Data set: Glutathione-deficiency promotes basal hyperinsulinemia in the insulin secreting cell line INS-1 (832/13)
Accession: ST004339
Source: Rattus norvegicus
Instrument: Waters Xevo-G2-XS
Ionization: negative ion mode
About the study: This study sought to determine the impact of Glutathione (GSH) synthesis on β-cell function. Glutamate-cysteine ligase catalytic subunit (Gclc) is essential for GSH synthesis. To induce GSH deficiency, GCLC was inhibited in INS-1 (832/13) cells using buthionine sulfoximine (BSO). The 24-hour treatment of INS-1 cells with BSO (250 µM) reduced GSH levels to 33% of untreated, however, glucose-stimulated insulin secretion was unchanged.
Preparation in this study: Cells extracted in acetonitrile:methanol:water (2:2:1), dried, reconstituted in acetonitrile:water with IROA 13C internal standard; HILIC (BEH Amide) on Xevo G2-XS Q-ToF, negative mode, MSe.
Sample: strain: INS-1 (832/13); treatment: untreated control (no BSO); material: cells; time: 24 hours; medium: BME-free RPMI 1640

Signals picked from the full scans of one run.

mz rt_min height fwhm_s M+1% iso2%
273.002 7.74 6.8e3 2 - -
218.945 7.75 2.8e4 5 - -
306.999 7.75 1.3e4 2 - -
292.946 7.75 1.2e4 2 - -
415.990 7.75 8.4e3 3 - -
232.975 7.75 7.3e3 4 - -
518.981 7.75 6.4e3 4 - -
383.929 7.75 2.3e4 3 - -
512.572 7.75 2.1e4 3 53 -
481.206 7.75 2.0e4 2 - -
382.945 7.75 1.9e4 2 - -
454.977 7.75 1.9e4 2 - -
341.918 7.75 1.4e4 3 - -
328.923 7.75 1.2e4 3 - -
148.963 7.75 8.7e3 3 - -
399.924 7.75 8.5e3 3 - -
336.926 7.75 7.4e3 2 25 -
565.953 7.76 5.0e4 4 14 6
201.025 7.76 1.6e4 5 - -
559.908 7.76 1.4e4 3 - -
339.177 7.76 1.0e4 2 - -
543.942 7.76 6.8e3 5 - -
583.967 7.76 6.3e3 4 - -
547.944 7.76 8.2e4 3 12 8
516.971 7.76 7.6e4 3 24 -
1123.038 7.76 7.3e4 2 119 -
158.924 7.76 6.9e4 3 - -
450.900 7.76 6.6e4 2 - -
134.046 7.76 5.3e4 3 6 -
426.229 7.76 5.3e4 3 - -
506.615 7.76 4.6e4 3 - -
1034.967 7.76 4.2e4 3 - -
263.475 7.76 4.0e4 3 25 -
256.903 7.76 2.2e4 3 - -
510.368 7.76 2.2e4 3 - -
426.398 7.76 2.0e4 2 - -
748.351 7.76 1.9e4 2 115 -
517.474 7.76 1.9e4 3 - -
585.954 7.76 1.7e4 2 11 -
532.446 7.76 1.5e4 3 62 -
508.741 7.76 1.0e4 2 - -
558.908 7.76 9.8e3 3 - -
1036.959 7.76 9.1e3 3 22 -
607.919 7.76 8.3e3 3 29 -
278.951 7.76 8.1e3 4 - -
231.976 7.76 7.5e3 4 - -
264.473 7.76 6.7e3 3 - -
602.009 7.76 6.6e3 2 - -
529.959 7.76 6.1e3 4 - -
1065.909 7.76 5.6e3 3 73 -
587.978 7.77 6.0e4 3 23 25
272.958 7.77 1.9e4 2 - -
625.937 7.77 9.9e3 5 - -
408.217 7.77 9.1e3 2 - -
254.944 7.77 7.8e3 2 - -
503.995 7.77 7.5e3 5 - -
270.918 7.77 7.3e3 4 - -
392.901 7.77 6.7e3 3 - -
618.930 7.77 6.3e3 3 37 -
708.339 7.77 2.5e4 2 46 -
708.086 7.77 1.7e4 2 117 -
176.934 7.78 1.9e4 5 - -
994.941 7.78 7.5e3 2 101 -
1090.011 7.78 6.7e3 3 84 -
298.913 7.78 5.6e3 4 - -
639.553 7.78 3.5e4 2 39 -
639.303 7.78 2.6e4 2 110 -
339.939 7.78 2.4e4 2 - -
311.167 7.78 8.3e3 10 21 -
1089.512 7.78 7.0e3 2 102 -
402.010 7.79 7.4e4 3 - -
248.960 7.79 2.3e4 3 - -
96.960 7.79 1.8e4 3 - -
304.551 7.79 1.2e4 3 34 -
672.069 7.79 1.2e4 3 25 15
1138.540 7.79 1.1e4 2 110 -
325.183 7.79 3.1e4 9 19 6
990.152 7.79 1.7e4 2 172 -
437.139 7.79 6.1e3 2 - -
621.796 7.80 2.2e4 2 38 -
621.543 7.80 1.8e4 2 95 -
386.928 7.80 3.0e4 2 - -
768.687 7.80 1.0e4 3 117 -
1153.538 7.81 3.0e4 2 116 -
241.013 7.81 4.4e4 2 - -
373.089 7.81 2.2e4 2 - -
320.978 7.81 1.0e4 5 - -
329.098 7.81 9.7e3 1 - -
416.967 7.81 8.1e3 2 - -
339.324 7.81 8.0e3 2 - -
136.963 7.81 6.4e3 5 - -
236.904 7.81 6.3e3 3 - -
391.098 7.82 7.5e4 2 13 -
579.269 7.82 2.5e4 1 - -
650.920 7.82 9.8e3 2 - -
234.914 7.82 8.0e3 3 - -
813.654 7.82 4.1e4 2 57 -
813.902 7.82 3.6e4 2 5 -
423.334 7.82 3.0e4 2 - -
610.364 7.82 2.1e4 2 - -
